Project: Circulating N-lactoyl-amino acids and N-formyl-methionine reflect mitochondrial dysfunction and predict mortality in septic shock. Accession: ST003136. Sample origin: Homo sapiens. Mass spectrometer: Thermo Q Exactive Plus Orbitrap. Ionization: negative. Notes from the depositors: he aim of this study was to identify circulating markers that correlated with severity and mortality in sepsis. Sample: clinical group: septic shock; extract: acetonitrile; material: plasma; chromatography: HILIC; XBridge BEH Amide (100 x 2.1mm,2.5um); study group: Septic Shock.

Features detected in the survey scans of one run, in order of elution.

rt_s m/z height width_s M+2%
268 261.055 9.0e4 5 -
268 158.046 8.6e4 7 -
268 117.929 8.5e4 23 -
268 346.089 7.1e4 6 -
268 155.058 5.5e4 5 -
268 100.986 4.7e4 25 -
270 406.211 3.1e5 10 -
270 218.020 2.9e5 6 -
270 260.078 1.4e5 5 -
270 813.428 1.2e5 10 -
270 259.987 1.1e5 5 -
270 118.970 1.1e5 10 -
270 194.046 9.5e4 11 -
270 183.053 5.2e4 5 -
271 116.929 6.7e5 25 -
271 249.079 6.3e5 7 -
271 283.079 4.5e5 7 -
271 381.152 4.1e5 5 -
271 211.083 4.0e5 7 -
271 116.973 3.4e5 11 -
271 309.100 2.3e5 8 -
271 250.987 1.7e5 6 -
271 293.105 1.6e5 6 -
271 252.089 1.5e5 7 -
271 248.083 1.4e5 7 -
271 255.035 1.1e5 8 -
271 315.073 1.0e5 6 -
271 194.067 9.6e4 6 -
271 308.104 6.6e4 6 -
271 157.051 6.2e4 29 -
271 536.135 6.1e4 8 -
272 83.025 9.6e5 35 -
272 102.056 8.0e5 6 -
272 282.006 6.8e5 6 -
272 100.077 4.5e5 6 -
272 137.036 4.3e5 6 -
272 310.120 2.9e5 6 -
272 339.110 2.8e5 7 -
272 126.056 2.6e5 6 -
272 180.043 2.2e5 5 -
272 220.083 1.5e5 8 -
272 165.077 1.5e5 7 -
272 202.025 1.3e5 5 -
272 93.046 1.2e5 5 -
272 287.054 1.2e5 11 -
272 380.137 1.2e5 6 -
272 243.099 1.2e5 5 -
272 339.964 1.2e5 5 -
272 233.057 1.1e5 7 -
272 166.049 1.1e5 7 -
272 304.044 9.8e4 5 -
272 262.019 8.3e4 6 -
272 338.115 8.0e4 8 -
272 215.002 7.4e4 5 -
272 98.061 6.6e4 6 -
272 215.129 6.2e4 7 -
272 297.979 6.0e4 5 -
272 199.059 5.5e4 14 -
272 289.051 5.5e4 11 -
273 74.025 6.8e5 10 -
273 150.040 4.8e5 7 -
273 235.063 4.6e5 5 -
273 215.104 4.4e5 10 -
273 176.057 3.5e5 5 -
273 278.093 3.4e5 6 -
273 454.188 3.3e5 10 -
273 230.047 1.8e5 6 -
273 363.081 1.4e5 7 -
273 300.112 1.2e5 5 -
273 113.036 1.2e5 26 -
273 206.002 1.2e5 5 -
273 154.015 1.1e5 5 -
273 188.036 9.6e4 6 -
273 392.131 7.8e4 4 -
273 162.023 7.4e4 12 -
273 467.157 6.4e4 8 -
273 518.228 5.9e4 6 -
273 394.136 5.1e4 6 -
274 304.085 8.7e5 5 -
274 203.037 8.4e5 6 -
274 159.011 5.1e5 5 -
274 146.046 4.6e5 6 -
274 201.989 3.7e5 5 -
274 173.026 2.6e5 6 -
274 229.008 2.4e5 4 -
274 285.094 2.4e5 5 -
274 303.088 2.4e5 5 -
274 202.041 2.1e5 4 -
274 250.076 1.6e5 11 -
274 76.012 1.5e5 6 -
274 296.099 1.5e5 4 -
274 158.014 1.4e5 5 -
274 203.986 1.3e5 4 -
274 239.093 1.1e5 5 -
274 113.061 8.4e4 11 -
274 226.034 8.0e4 5 -
274 172.030 7.5e4 5 -
274 120.997 6.4e4 5 -
274 220.063 6.0e4 5 -
274 192.034 5.9e4 13 -
